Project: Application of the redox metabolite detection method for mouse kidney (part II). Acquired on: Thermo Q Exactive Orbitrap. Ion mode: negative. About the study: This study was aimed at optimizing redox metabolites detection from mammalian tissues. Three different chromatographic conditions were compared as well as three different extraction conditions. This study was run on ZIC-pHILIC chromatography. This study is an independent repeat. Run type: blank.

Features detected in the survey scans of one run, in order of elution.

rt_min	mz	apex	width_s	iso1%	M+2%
3.57	278.111	7.8e4	4	-	-
3.57	257.239	7.5e4	4	-	-
3.57	297.243	6.9e4	13	-	-
3.57	181.087	6.8e4	6	-	-
3.57	273.076	6.2e4	12	-	-
3.57	287.113	5.9e4	4	-	-
3.59	166.047	3.8e5	16	-	-
3.59	459.327	1.2e5	6	38	-
3.59	249.170	1.1e5	10	-	-
3.59	371.066	1.0e5	7	37	-
3.59	313.129	8.8e4	22	-	-
3.59	90.971	8.7e4	10	-	-
3.59	265.163	8.3e4	25	-	-
3.59	250.611	7.4e4	4	-	-
3.59	490.411	7.3e4	4	-	-
3.59	347.150	7.2e4	22	-	-
3.59	116.080	7.1e4	7	-	-
3.59	262.145	6.5e4	12	-	-
3.59	299.044	6.4e4	4	-	-
3.59	360.136	6.1e4	7	-	-
3.62	293.175	4.3e5	41	-	-
3.62	239.140	3.8e5	24	-	-
3.62	235.170	3.6e5	39	21	-
3.62	223.028	1.5e5	14	-	-
3.62	170.028	1.3e5	38	-	-
3.62	220.147	1.1e5	12	-	-
3.62	159.103	1.0e5	22	-	-
3.62	150.002	8.4e4	37	-	-
3.62	154.015	7.7e4	12	-	-
3.62	283.119	6.9e4	4	-	-
3.62	163.040	6.9e4	13	-	-
3.62	235.121	6.7e4	19	-	-
3.62	230.103	5.9e4	7	-	-
3.62	403.209	5.8e4	12	-	-
3.64	85.027	1.1e5	9	-	-
3.64	249.611	8.8e4	7	-	-
3.64	132.929	7.7e4	7	-	-
3.64	272.114	7.3e4	15	-	-
3.64	239.129	7.2e4	21	-	-
3.64	170.046	7.0e4	13	-	-
3.64	149.061	7.0e4	6	-	-
3.64	141.075	7.0e4	18	-	-
3.64	419.186	6.0e4	4	-	-
3.67	132.868	3.0e5	27	-	-
3.67	125.900	2.3e5	9	-	-
3.67	213.143	1.0e5	35	-	-
3.67	197.155	6.3e4	9	-	-
3.67	191.108	5.8e4	7	-	-
3.67	223.076	5.7e4	6	-	-
3.69	185.118	1.8e5	35	-	-
3.72	118.041	1.5e5	150	-	-
3.72	165.997	1.2e5	27	-	-
3.72	214.833	1.1e5	32	-	-
3.72	178.095	9.5e4	27	-	-
3.72	308.114	6.0e4	15	-	-
3.72	300.120	5.7e4	7	-	-
3.74	183.103	3.9e5	41	-	-
3.74	105.936	2.2e5	38	-	-
3.74	136.863	1.1e5	19	-	-
3.74	98.025	9.7e4	27	-	-
3.74	344.150	7.5e4	4	-	-
3.74	180.103	6.5e4	6	-	-
3.74	329.124	6.4e4	38	-	-
3.77	240.124	3.5e5	39	-	-
3.77	243.087	3.0e5	41	-	-
3.77	125.900	2.7e5	7	-	-
3.77	134.865	2.3e5	21	-	-
3.77	271.118	1.9e5	37	-	-
3.77	263.129	1.9e5	28	19	-
3.77	258.134	1.6e5	18	21	-
3.77	212.835	1.3e5	28	-	-
3.77	311.161	1.2e5	31	-	-
3.77	223.798	1.2e5	9	-	-
3.77	203.056	1.1e5	22	-	-
3.77	166.023	1.1e5	12	-	-
3.77	282.098	1.1e5	13	-	-
3.77	221.800	1.0e5	12	-	-
3.77	327.109	9.6e4	16	-	-
3.77	167.071	7.9e4	16	-	-
3.77	403.181	7.1e4	4	-	-
3.77	395.091	6.0e4	6	-	-
3.79	166.047	4.3e5	19	-	-
3.79	105.056	1.1e5	25	-	-
3.79	107.934	1.0e5	31	-	-
3.79	190.080	8.9e4	21	-	-
3.79	255.073	7.2e4	4	-	-
3.79	126.092	6.7e4	10	-	-
3.79	464.991	5.9e4	9	-	-
3.82	157.087	4.3e5	227	-	-
3.82	166.061	4.2e5	22	-	-
3.82	323.161	2.7e5	37	19	-
3.82	402.177	2.4e5	39	-	-
3.82	224.083	1.8e5	38	-	-
3.82	153.092	1.7e5	37	-	-
3.82	191.129	1.2e5	38	-	-
3.82	282.135	1.1e5	22	-	-
3.82	386.182	9.8e4	25	-	-
3.82	259.082	9.2e4	23	-	-
3.82	199.134	8.5e4	16	-	-
3.82	258.098	8.1e4	12	-	-
